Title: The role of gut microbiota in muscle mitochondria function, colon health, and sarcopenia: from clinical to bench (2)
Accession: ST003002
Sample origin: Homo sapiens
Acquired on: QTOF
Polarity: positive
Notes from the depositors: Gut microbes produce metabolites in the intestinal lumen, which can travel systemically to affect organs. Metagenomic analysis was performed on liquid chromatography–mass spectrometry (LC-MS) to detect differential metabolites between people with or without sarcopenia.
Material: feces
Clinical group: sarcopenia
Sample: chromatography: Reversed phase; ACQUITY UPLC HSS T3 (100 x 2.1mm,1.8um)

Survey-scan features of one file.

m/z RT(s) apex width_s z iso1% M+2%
160.134 75 1.5e3 11 - - -
174.124 75 8.0e2 4 - - -
178.090 75 6.5e2 3 - - -
51.477 75 3.4e2 6 - - -
156.980 76 8.3e2 5 - - -
206.117 76 5.0e2 3 - - -
98.962 76 3.3e2 3 - - -
231.966 76 3.0e2 3 - - -
251.074 77 4.2e2 2 - - -
200.091 77 3.3e2 3 - - -
185.997 77 1.1e3 3 - - -
559.149 77 9.0e2 2 - - -
110.035 77 6.8e2 5 - - -
159.029 77 6.2e2 5 - - -
295.164 77 5.4e2 4 - - -
267.056 77 4.5e2 3 - - -
184.108 77 4.2e2 5 - - -
204.008 77 3.7e2 2 - - -
367.056 78 5.4e2 4 - - -
537.166 78 5.2e2 2 - - -
113.034 78 4.4e2 2 - - -
234.086 78 4.0e2 5 - - -
192.018 78 4.0e2 2 - - -
119.035 78 3.6e2 2 - - -
413.214 78 6.6e2 4 - - -
249.064 78 5.7e2 4 - - -
306.081 79 9.8e2 4 - - -
442.240 79 4.6e2 3 - - -
167.080 79 4.2e2 3 - - -
57.034 79 3.8e2 2 - - -
171.981 79 2.9e2 4 - - -
203.139 79 1.1e3 4 - - -
156.114 79 7.9e2 4 - - -
231.083 79 6.0e2 6 - - -
131.118 79 5.6e2 22 - - -
153.040 79 5.0e2 4 - - -
258.992 79 4.0e2 19 - - -
322.054 79 3.9e2 2 - - -
125.071 79 3.8e2 7 - - -
241.119 80 6.7e2 4 - - -
217.118 80 3.6e2 3 - - -
111.984 80 2.7e2 5 - - -
273.145 80 7.5e2 4 - - -
245.099 80 5.2e2 9 - - -
201.196 80 4.9e2 6 - - -
122.965 80 2.5e2 4 - - -
146.136 81 9.3e2 23 - - -
198.088 81 6.9e2 5 - - -
212.093 81 4.0e2 5 - - -
132.958 81 3.1e2 3 - - -
182.079 81 9.2e2 4 - - -
114.092 81 4.4e2 19 - - -
98.060 82 4.8e2 4 - - -
190.988 82 2.6e2 4 - - -
230.102 82 1.5e3 5 - - -
252.084 82 6.2e2 5 - - -
151.062 83 5.6e2 3 - - -
126.066 83 4.6e2 6 - - -
187.155 83 4.0e2 6 - - -
494.208 83 3.5e2 5 - - -
300.146 83 3.3e2 14 - - -
229.118 84 3.9e2 3 - - -
272.123 84 2.9e2 3 - - -
110.060 84 2.7e2 3 - - -
262.983 84 2.6e2 3 - - -
210.076 85 6.0e2 4 - - -
239.138 85 5.2e2 9 - - -
150.055 85 4.5e2 5 - - -
218.157 85 3.4e2 6 - - -
291.049 86 8.2e2 6 - - -
179.964 86 7.6e2 24 - - -
127.050 86 3.4e2 3 - - -
397.218 86 8.5e2 5 - - -
267.097 86 7.4e2 5 - - -
168.064 86 5.9e2 5 - - -
215.990 86 3.7e2 11 - - -
275.075 87 1.5e3 5 - - -
110.035 87 4.0e2 7 - - -
253.092 87 3.1e2 4 - - -
69.070 87 3.8e2 13 - - -
142.954 87 3.1e2 8 - - -
259.049 88 6.4e2 5 - - -
130.050 88 3.7e2 5 - - -
144.102 88 3.7e2 22 - - -
148.061 88 3.3e2 10 - - -
259.201 88 1.2e3 6 - - -
140.081 88 7.6e2 5 - - -
140.071 88 6.0e2 5 - - -
198.062 88 3.8e2 5 - - -
150.077 89 9.7e2 5 - - -
56.966 89 5.2e2 24 - - -
290.086 89 4.5e2 5 - - -
173.079 89 3.7e2 4 - - -
184.096 89 3.2e2 3 - - -
170.081 90 6.0e2 12 - - -
135.030 90 4.5e2 4 - - -
181.016 90 3.8e2 3 - - -
166.096 90 3.8e2 6 - - -
268.103 90 8.5e2 7 - - -
158.118 90 3.5e2 6 - - -
193.972 90 2.6e2 6 - - -
258.145 91 8.4e2 10 - - -
174.051 91 4.4e2 5 - - -
126.999 91 3.1e2 4 - - -
106.998 91 3.5e2 3 - - -
87.925 91 3.0e2 5 - - -
78.968 92 5.7e2 6 - - -
205.969 92 7.1e2 5 - - -
246.995 92 5.2e2 3 - - -
181.096 92 4.3e2 6 - - -
174.148 92 3.9e2 3 - - -
82.998 93 1.3e3 84 - - -
53.020 93 6.0e2 36 - - -
302.207 93 5.2e2 5 - - -
287.971 93 4.9e2 3 - - -
283.983 93 3.8e2 4 - - -
342.155 93 3.2e2 13 - - -
288.134 93 2.8e2 2 - - -
306.144 94 5.9e2 5 - - -
126.022 94 5.4e2 72 - - -
166.050 94 4.7e2 8 - - -
245.186 94 3.8e2 5 - - -
91.015 94 3.8e2 29 - - -
128.951 94 3.7e2 26 - - -
127.050 94 3.6e2 2 - - -
245.161 94 1.3e3 5 - - -
131.930 94 7.9e2 19 - - -
107.967 94 3.9e2 17 - - -
70.981 95 1.1e3 33 - - -
153.041 95 6.5e2 5 - - -
219.134 95 1.3e3 7 - - -
183.112 95 9.6e2 4 - - -
78.023 95 4.5e2 13 - - -
184.060 96 9.2e2 9 - - -
141.040 96 8.6e2 84 - - -
113.964 96 7.0e2 36 - - -
190.988 96 4.6e2 17 - - -
124.076 96 4.4e2 4 - - -
245.100 96 3.6e2 3 - - -
81.070 96 2.9e2 8 - - -
209.128 96 2.7e2 7 - - -
223.107 96 4.6e2 3 - - -
322.176 96 3.7e2 4 - - -
267.134 96 3.7e2 8 - - -
189.992 96 3.1e2 27 - - -
171.966 97 8.8e2 64 - - -
259.176 97 6.4e2 5 - - -
294.217 97 3.1e2 4 - - -
218.925 97 2.8e2 3 - - -
163.086 97 2.7e2 4 - - -
157.974 97 8.6e2 75 - - -
145.008 98 7.3e2 68 - - -
180.102 98 4.4e2 10 - - -
129.055 98 3.4e2 4 - - -
329.254 98 3.0e2 3 - - -
177.948 98 5.9e2 28 - - -
273.180 98 5.1e2 5 - - -
74.932 98 3.3e2 7 - - -
142.954 99 4.4e2 17 - - -
262.981 99 3.7e2 12 - - -
84.000 99 3.0e2 8 - - -
211.107 99 5.2e2 7 - - -
215.990 99 4.4e2 12 - - -
70.943 99 3.8e2 15 - - -
242.149 99 3.0e2 4 - - -
159.993 100 5.4e2 26 - - -
69.516 100 4.0e2 19 - - -
159.970 100 3.2e2 11 - - -
158.020 100 2.8e2 4 - - -
260.160 100 1.5e3 7 - - -
174.964 100 7.9e2 58 - - -
112.953 100 7.5e2 55 - - -
246.145 100 6.6e2 7 - - -
243.134 100 4.4e2 4 - - -
122.964 100 3.9e2 13 - - -
81.033 100 3.0e2 6 - - -
70.958 101 8.8e2 57 - - -
241.097 101 7.9e2 6 - - -
143.019 101 5.4e2 68 - - -
136.923 101 4.8e2 29 - - -
253.119 101 2.7e2 2 - - -
175.028 101 8.9e2 105 - - -
182.082 101 5.4e2 5 - - -
111.984 101 4.8e2 45 - - -
287.103 101 3.5e2 4 - - -
100.944 102 5.1e2 70 - - -
272.937 102 3.7e2 15 - - -
258.076 102 3.3e2 4 - - -
119.035 102 6.5e2 3 - - -
289.939 102 5.9e2 20 - - -
212.992 102 3.4e2 3 - - -
152.986 103 9.2e2 4 - - -
153.979 103 4.2e2 26 - - -
223.107 103 4.0e2 4 - - -
231.170 103 3.7e2 3 - - -
225.120 103 3.7e2 3 - - -
217.038 103 3.4e2 7 - - -
245.982 103 1.0e3 4 - - -
171.981 104 6.9e2 7 - - -
158.937 104 5.4e2 57 - - -
